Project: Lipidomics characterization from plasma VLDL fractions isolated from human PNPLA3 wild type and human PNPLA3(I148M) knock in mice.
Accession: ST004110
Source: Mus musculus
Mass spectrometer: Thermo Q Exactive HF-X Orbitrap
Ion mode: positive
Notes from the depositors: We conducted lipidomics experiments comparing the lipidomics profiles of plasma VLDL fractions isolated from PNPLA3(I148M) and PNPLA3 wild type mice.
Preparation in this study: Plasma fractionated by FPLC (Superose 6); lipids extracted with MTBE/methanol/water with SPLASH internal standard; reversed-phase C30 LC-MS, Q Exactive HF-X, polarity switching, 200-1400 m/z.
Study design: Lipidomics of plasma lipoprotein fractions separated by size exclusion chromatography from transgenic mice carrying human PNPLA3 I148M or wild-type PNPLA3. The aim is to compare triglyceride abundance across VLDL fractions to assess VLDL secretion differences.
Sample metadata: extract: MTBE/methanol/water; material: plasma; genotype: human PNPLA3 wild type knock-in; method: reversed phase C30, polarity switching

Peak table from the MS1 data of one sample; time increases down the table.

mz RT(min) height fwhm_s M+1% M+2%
276.1568 20.46 1.4e5 6 - -
239.1039 20.46 1.2e5 9 - -
589.6034 20.47 3.7e5 67 - -
212.1587 20.47 3.1e5 19 - -
249.1556 20.47 3.0e5 60 - -
351.3299 20.47 2.7e5 49 - -
288.2533 20.47 2.5e5 22 - -
339.1775 20.47 2.2e5 277 - -
268.1021 20.47 2.0e5 182 - -
381.3405 20.47 2.0e5 10 - -
875.7561 20.47 2.0e5 45 79 -
765.7199 20.47 1.9e5 8 - -
252.1449 20.47 1.8e5 9 - -
210.0985 20.47 1.7e5 16 - -
277.2022 20.47 1.5e5 10 - -
964.8143 20.48 4.0e5 4 - -
974.8036 20.48 3.6e5 7 - -
931.9161 20.48 2.5e5 4 85 -
271.1765 20.48 2.5e5 20 - -
891.6853 20.48 2.4e5 10 - -
226.1298 20.48 2.4e5 68 - -
236.6914 20.48 2.3e5 4 - -
717.6142 20.48 2.3e5 113 - -
425.3665 20.48 2.3e5 235 - -
266.1475 20.48 2.2e5 54 - -
743.6794 20.48 2.1e5 8 - -
438.2280 20.48 1.8e5 8 - -
217.6842 20.48 1.6e5 3 - -
217.6902 20.48 1.6e5 3 - -
230.2478 20.48 1.6e5 8 - -
321.2643 20.48 1.4e5 13 - -
230.1874 20.50 4.4e5 6 - -
963.8134 20.50 4.1e5 6 - -
230.4383 20.50 3.1e5 5 - -
230.1948 20.50 3.1e5 5 - -
230.4454 20.50 2.4e5 3 - -
281.1595 20.50 1.9e5 18 - -
329.1568 20.50 1.9e5 12 - -
244.1405 20.50 1.8e5 251 - -
340.3322 20.50 1.8e5 54 - -
751.6331 20.50 1.7e5 13 - -
759.6737 20.51 2.8e5 54 - -
976.7988 20.51 2.5e5 5 - -
294.9388 20.51 2.2e5 22 - -
214.1802 20.51 1.7e5 17 - -
973.8679 20.53 4.0e5 5 59 -
253.1407 20.53 3.7e5 88 - -
665.5991 20.53 2.3e5 47 - -
951.8852 20.53 2.1e5 4 - -
590.6071 20.53 2.0e5 12 - -
283.1872 20.53 1.8e5 10 - -
297.1670 20.53 1.7e5 37 - -
420.3319 20.53 1.5e5 8 - -
452.3581 20.54 2.0e5 22 - -
421.3517 20.54 1.8e5 17 - -
889.7262 20.56 2.7e5 4 - -
770.6903 20.57 2.2e5 95 - -
282.1175 20.57 1.7e5 180 - -
291.2536 20.57 1.6e5 8 - -
744.6754 20.57 1.6e5 5 - -
863.7107 20.59 3.1e5 6 57 -
659.6052 20.59 2.0e5 4 - -
263.1491 20.59 1.8e5 14 - -
327.1776 20.59 1.6e5 6 - -
215.0791 20.60 4.3e5 211 - -
376.3186 20.60 4.2e5 141 - -
350.2664 20.60 3.8e5 86 - -
517.2565 20.60 3.8e5 152 - -
392.3135 20.60 3.6e5 95 - -
680.5789 20.60 3.0e5 238 - -
266.1728 20.60 2.8e5 153 - -
211.1805 20.60 2.6e5 155 - -
381.1495 20.60 1.8e5 16 - -
249.1554 20.60 1.8e5 10 - -
240.1454 20.60 1.7e5 10 - -
686.4400 20.60 1.7e5 7 - -
705.5913 20.60 1.7e5 13 - -
268.1399 20.60 1.5e5 6 - -
313.1984 20.60 1.5e5 7 - -
385.2924 20.62 2.1e5 7 - -
766.7179 20.62 2.1e5 26 - -
356.2853 20.62 1.6e5 9 - -
339.1392 20.63 2.9e5 131 - -
226.0992 20.63 2.3e5 162 - -
551.2409 20.63 2.2e5 17 - -
319.2843 20.63 2.0e5 11 - -
761.6728 20.63 1.7e5 18 - -
360.1803 20.63 1.6e5 22 - -
267.1435 20.63 1.5e5 12 - -
258.1561 20.63 1.4e5 6 - -
262.0502 20.63 1.3e5 6 - -
943.7171 20.64 2.9e5 7 - -
343.2456 20.64 1.6e5 8 - -
559.5566 20.64 1.6e5 9 - -
311.2557 20.66 2.2e5 9 - -
267.1567 20.66 2.1e5 13 - -
432.2806 20.66 2.0e5 26 - -
457.2772 20.66 2.0e5 16 - -
689.6924 20.66 1.9e5 19 - -
735.6378 20.66 1.6e5 7 - -
257.1724 20.66 1.6e5 7 - -
207.1492 20.66 1.5e5 10 - -
309.1535 20.66 1.3e5 6 - -
964.8133 20.67 2.8e5 4 - -
286.2376 20.67 1.5e5 17 - -
365.1924 20.67 1.3e5 9 - -
229.1046 20.67 1.2e5 9 - -
221.1398 20.69 4.1e5 404 - -
207.0853 20.69 3.0e5 136 - -
224.1877 20.69 2.9e5 7 - -
954.7594 20.69 2.2e5 4 - -
224.4387 20.69 2.1e5 4 - -
224.1944 20.69 1.9e5 7 - -
230.6916 20.69 1.8e5 6 - -
1071.9396 20.69 1.8e5 10 - -
469.3931 20.69 1.7e5 12 - -
432.2382 20.69 1.5e5 18 - -
882.7544 20.70 3.1e5 3 - -
1019.8399 20.70 2.7e5 10 65 -
309.2031 20.70 1.8e5 13 - -
210.1602 20.70 1.8e5 193 - -
430.3643 20.70 1.8e5 26 - -
217.1199 20.70 1.3e5 7 - -
269.1972 20.72 2.8e5 152 - -
390.2979 20.72 2.4e5 73 - -
785.6884 20.72 2.3e5 54 - -
313.1620 20.72 2.2e5 162 - -
420.3318 20.72 1.9e5 11 - -
311.1442 20.72 1.7e5 11 - -
453.3984 20.72 1.4e5 9 - -
305.1573 20.72 1.4e5 9 - -
282.1922 20.72 1.4e5 9 - -
301.1621 20.73 2.5e5 73 - -
248.1868 20.73 2.0e5 15 - -
212.1759 20.73 1.9e5 4 - -
837.5907 20.73 1.8e5 9 - -
743.6782 20.73 1.5e5 7 - -
279.1440 20.73 1.3e5 6 - -
210.0984 20.75 1.8e5 6 - -
270.1559 20.75 1.6e5 7 - -
325.2598 20.75 1.5e5 10 - -
339.2138 20.75 1.4e5 13 - -
211.6902 20.76 2.8e5 7 - -
249.1707 20.76 2.4e5 201 - -
968.8840 20.76 2.4e5 10 - -
246.1206 20.76 2.0e5 34 - -
313.9961 20.76 1.9e5 18 - -
211.6840 20.78 4.0e5 6 - -
891.7764 20.78 3.7e5 10 - -
913.7978 20.78 3.1e5 12 - -
549.4858 20.78 2.5e5 4 - -
725.6881 20.78 2.5e5 60 - -
211.9350 20.78 2.5e5 4 - -
211.9407 20.78 2.1e5 4 - -
265.2023 20.78 2.1e5 172 - -
321.2643 20.78 1.8e5 7 - -
667.6142 20.79 3.1e5 48 - -
455.3774 20.79 2.9e5 129 - -
936.7945 20.79 2.1e5 10 - -
637.6243 20.79 1.9e5 16 - -
289.1621 20.80 3.0e5 52 - -
373.1833 20.80 2.8e5 14 - -
268.1021 20.80 2.5e5 37 - -
408.3319 20.80 2.2e5 10 - -
393.3329 20.82 4.5e5 38 - -
748.5247 20.82 3.2e5 63 - -
667.6630 20.82 2.8e5 13 - -
713.6560 20.82 2.5e5 61 - -
561.5717 20.82 2.5e5 28 - -
213.1710 20.82 2.2e5 24 - -
266.1968 20.82 1.9e5 7 - -
215.1754 20.82 1.9e5 22 - -
204.1595 20.82 1.8e5 10 - -
885.7742 20.83 4.3e5 9 - -
601.5194 20.83 4.2e5 8 - -
224.9490 20.83 4.1e5 7 - -
953.8221 20.83 3.4e5 4 - -
224.8805 20.83 3.3e5 5 - -
235.1551 20.83 3.2e5 45 - -
212.1587 20.83 3.0e5 21 - -
260.1353 20.83 3.0e5 35 - -
269.1720 20.83 2.9e5 22 - -
295.1877 20.83 2.9e5 53 - -
510.4042 20.83 2.3e5 28 - -
512.3010 20.85 4.0e5 20 - -
686.6570 20.85 3.7e5 13 - -
295.2491 20.85 3.7e5 7 - -
619.5967 20.85 3.3e5 12 - -
257.1606 20.85 2.8e5 32 - -
717.7245 20.85 2.3e5 6 - -
679.6352 20.85 1.7e5 28 - -
991.7689 20.86 4.0e5 7 - -
243.1452 20.86 3.2e5 130 - -
968.8370 20.86 3.1e5 5 - -
993.7788 20.86 3.1e5 6 - -
231.1350 20.86 2.5e5 8 - -
265.2386 20.86 2.2e5 75 - -
438.2275 20.86 1.9e5 16 - -
323.1454 20.86 1.8e5 224 - -
986.8914 20.88 3.0e5 16 - -
388.2542 20.88 2.5e5 175 - -
637.6244 20.89 1.8e5 14 - -
341.1934 20.89 1.6e5 17 - -
359.1674 20.91 3.6e5 59 - -
771.6687 20.91 3.3e5 7 - -
277.1406 20.91 3.1e5 69 - -
336.3259 20.91 2.7e5 138 - -
209.1536 20.91 2.6e5 221 - -
725.6881 20.91 2.5e5 14 - -
244.1404 20.91 2.2e5 16 - -
279.1813 20.91 2.1e5 16 - -
237.1958 20.91 1.9e5 4 - -
268.1758 20.91 1.8e5 7 - -
1071.9391 20.91 1.7e5 12 - -
269.1604 20.92 2.8e5 16 - -
229.1659 20.92 2.5e5 152 - -
288.2531 20.92 2.5e5 21 - -
600.4685 20.92 2.4e5 16 - -
469.3936 20.92 2.1e5 13 - -
240.1084 20.92 1.7e5 11 - -
432.2382 20.92 1.7e5 13 - -
271.1763 20.92 1.5e5 11 - -
733.5082 20.92 1.3e5 5 - -
746.6612 20.93 3.2e5 13 - -
341.2663 20.93 3.1e5 15 - -
936.8018 20.93 2.9e5 8 - -
280.0967 20.93 2.8e5 11 - -
309.2278 20.93 2.8e5 34 - -
759.6733 20.93 2.7e5 15 - -
785.6883 20.93 2.7e5 18 - -
255.0750 20.93 2.5e5 150 - -
577.5161 20.93 2.5e5 8 - -
240.1706 20.93 2.0e5 18 - -
369.2977 20.93 1.9e5 13 - -
466.3775 20.93 1.7e5 7 - -
638.6273 20.93 1.5e5 14 - -
808.7399 20.95 3.8e5 10 - -
809.7421 20.95 3.5e5 4 - -
230.9424 20.95 3.1e5 4 - -
230.6986 20.95 2.9e5 4 - -
287.1464 20.95 2.5e5 13 - -
917.7927 20.95 2.3e5 4 - -
978.8176 20.95 2.2e5 4 - -
210.1602 20.95 2.2e5 16 - -
293.1722 20.95 2.1e5 8 - -
311.1827 20.95 2.1e5 6 - -
230.9492 20.95 2.0e5 5 - -
542.4267 20.95 2.0e5 12 - -
437.1934 20.95 1.9e5 12 - -
645.6657 20.95 1.8e5 13 - -
297.1668 20.95 1.6e5 11 - -
675.6582 20.95 1.5e5 6 - -
765.7199 20.95 1.5e5 10 - -
751.6323 20.95 1.5e5 4 - -
415.3030 20.98 2.7e5 19 - -
384.3469 20.98 2.0e5 6 - -
661.6616 20.99 2.3e5 65 - -
957.8244 20.99 2.2e5 6 - -
313.9963 20.99 2.0e5 5 - -
323.1453 20.99 1.6e5 7 - -
286.2377 20.99 1.6e5 11 - -
275.1234 21.01 3.9e5 18 - -
413.2662 21.01 3.7e5 17 - -
231.1199 21.01 1.8e5 10 - -
313.1984 21.01 1.6e5 9 - -
452.3581 21.01 1.6e5 10 - -
251.1253 21.01 1.6e5 12 - -
213.1096 21.03 3.5e5 354 - -
406.3108 21.03 2.6e5 5 - -
761.6719 21.03 2.1e5 9 - -
381.1492 21.03 1.6e5 9 - -
369.3511 21.04 3.8e5 8 - -
685.4362 21.04 3.5e5 13 71 -
226.0991 21.04 2.3e5 14 - -
283.1872 21.04 1.5e5 7 - -
329.1569 21.04 1.5e5 10 - -
955.7707 21.05 3.8e5 8 - -
709.6138 21.05 3.7e5 15 - -
1007.8630 21.05 2.9e5 16 - -
339.1390 21.05 2.8e5 18 - -
839.7108 21.05 2.5e5 5 - -
659.6036 21.05 2.2e5 12 - -
726.6113 21.05 2.1e5 153 - -
221.1759 21.05 1.9e5 6 - -
444.3237 21.05 1.7e5 10 - -
425.2872 21.05 1.7e5 8 - -
222.1348 21.05 1.5e5 8 - -
213.0867 21.07 1.8e5 7 - -
372.2804 21.07 1.5e5 13 - -
255.1451 21.07 1.5e5 4 - -
350.2664 21.08 3.9e5 18 - -
299.1098 21.08 3.3e5 17 - -
770.6907 21.08 2.7e5 11 - -
390.2979 21.08 2.5e5 14 - -
385.2927 21.08 2.0e5 8 - -
219.0859 21.08 1.9e5 19 - -
320.2558 21.08 1.8e5 9 - -
571.4612 21.08 1.7e5 14 - -
740.5785 21.08 1.6e5 4 - -
261.1962 21.08 1.6e5 7 - -
331.2092 21.08 1.5e5 7 - -
374.3028 21.10 3.8e5 152 - -
344.2279 21.10 3.1e5 159 - -
207.0854 21.10 3.0e5 15 - -
443.1831 21.10 3.0e5 15 - -
919.7169 21.10 2.8e5 3 - -
293.2698 21.10 2.6e5 68 - -
325.1616 21.10 2.5e5 15 - -
483.2723 21.10 2.0e5 12 - -
261.2424 21.10 2.0e5 8 - -
295.2492 21.10 2.0e5 13 - -
679.6355 21.10 1.9e5 12 - -
356.2853 21.10 1.8e5 6 - -
432.2805 21.11 1.7e5 11 - -
224.6915 21.13 2.9e5 4 - -
224.9426 21.13 1.8e5 3 - -
271.2267 21.14 3.7e5 117 - -
968.8852 21.14 2.9e5 14 - -
425.3663 21.14 2.5e5 22 - -
829.3661 21.16 3.3e5 4 - -
265.0907 21.16 3.1e5 87 - -
283.0801 21.16 2.6e5 17 - -
244.1655 21.17 4.1e5 37 - -
870.8305 21.17 3.6e5 4 - -
248.1352 21.17 3.3e5 13 - -
408.3319 21.17 3.1e5 7 - -
283.2129 21.17 2.9e5 11 - -
201.1597 21.17 2.8e5 21 - -
977.8354 21.18 4.5e5 10 - -
546.2853 21.18 3.7e5 10 - -
224.1758 21.18 3.6e5 267 - -
202.1380 21.18 3.0e5 15 - -
338.2171 21.20 3.7e5 10 - -
752.5210 21.20 3.4e5 39 - -
281.1221 21.21 4.0e5 250 - -
350.2981 21.21 3.5e5 35 - -
313.1619 21.21 2.5e5 30 - -
363.3104 21.23 3.9e5 26 - -
353.1545 21.23 3.2e5 29 - -
684.6121 21.24 4.4e5 16 - -
213.1597 21.24 4.4e5 486 - -
300.2017 21.24 3.8e5 38 - -
205.0747 21.24 3.1e5 19 - -
319.2841 21.24 2.9e5 23 - -
527.4348 21.26 3.6e5 5 - -
665.5984 21.26 2.9e5 25 - -
244.1655 21.27 4.4e5 13 - -
279.0929 21.27 4.3e5 12 - -
301.4883 21.27 4.2e5 8 - -
875.2719 21.27 3.9e5 6 - -
248.0453 21.27 3.7e5 20 - -
290.2337 21.27 3.4e5 39 - -
905.8073 21.27 3.0e5 7 - -
212.1940 21.29 4.3e5 13 - -
229.1991 21.29 4.1e5 23 - -
686.6575 21.29 3.4e5 4 - -
212.4445 21.30 2.8e5 11 - -
249.1707 21.30 2.8e5 19 - -
869.6994 21.31 3.7e5 4 - -
207.0853 21.31 2.8e5 20 - -
291.2537 21.31 2.6e5 52 - -
210.1601 21.31 2.4e5 17 - -
227.0703 21.31 2.4e5 16 - -
319.2843 21.34 2.4e5 19 - -
270.1425 21.34 2.0e5 15 - -
240.1706 21.34 1.7e5 18 - -
432.2805 21.34 1.7e5 10 - -
913.8054 21.36 2.7e5 6 - -
231.1200 21.36 2.0e5 15 - -
269.1605 21.36 2.0e5 7 - -
421.3518 21.36 1.9e5 14 - -
295.2127 21.36 1.8e5 15 - -
278.2689 21.36 1.5e5 16 - -
263.1865 21.36 1.2e5 7 - -
307.2489 21.37 2.6e5 16 - -
921.7312 21.37 2.6e5 6 - -
239.0802 21.37 2.4e5 18 - -
751.6329 21.37 2.2e5 15 - -
859.7616 21.37 2.1e5 15 - -
261.1962 21.37 2.1e5 19 - -
770.6903 21.39 2.3e5 17 - -
765.7196 21.39 1.7e5 16 - -
542.4268 21.39 1.5e5 11 - -
369.3511 21.40 4.0e5 6 - -
617.6347 21.40 3.4e5 59 - -
365.1359 21.40 2.9e5 84 - -
705.5906 21.40 2.2e5 15 - -
281.1593 21.40 2.0e5 11 - -
331.2092 21.40 1.8e5 11 - -
791.6905 21.40 1.6e5 8 - -
329.1570 21.40 1.5e5 11 - -
285.1920 21.40 1.3e5 6 - -
886.7869 21.42 3.7e5 5 68 -
443.3344 21.42 3.0e5 88 - -
934.8269 21.42 2.7e5 4 - -
957.7860 21.42 2.2e5 10 - -
241.0957 21.42 2.1e5 17 - -
325.1617 21.42 2.0e5 15 - -
341.1116 21.42 1.6e5 17 - -
443.1829 21.43 3.5e5 18 - -
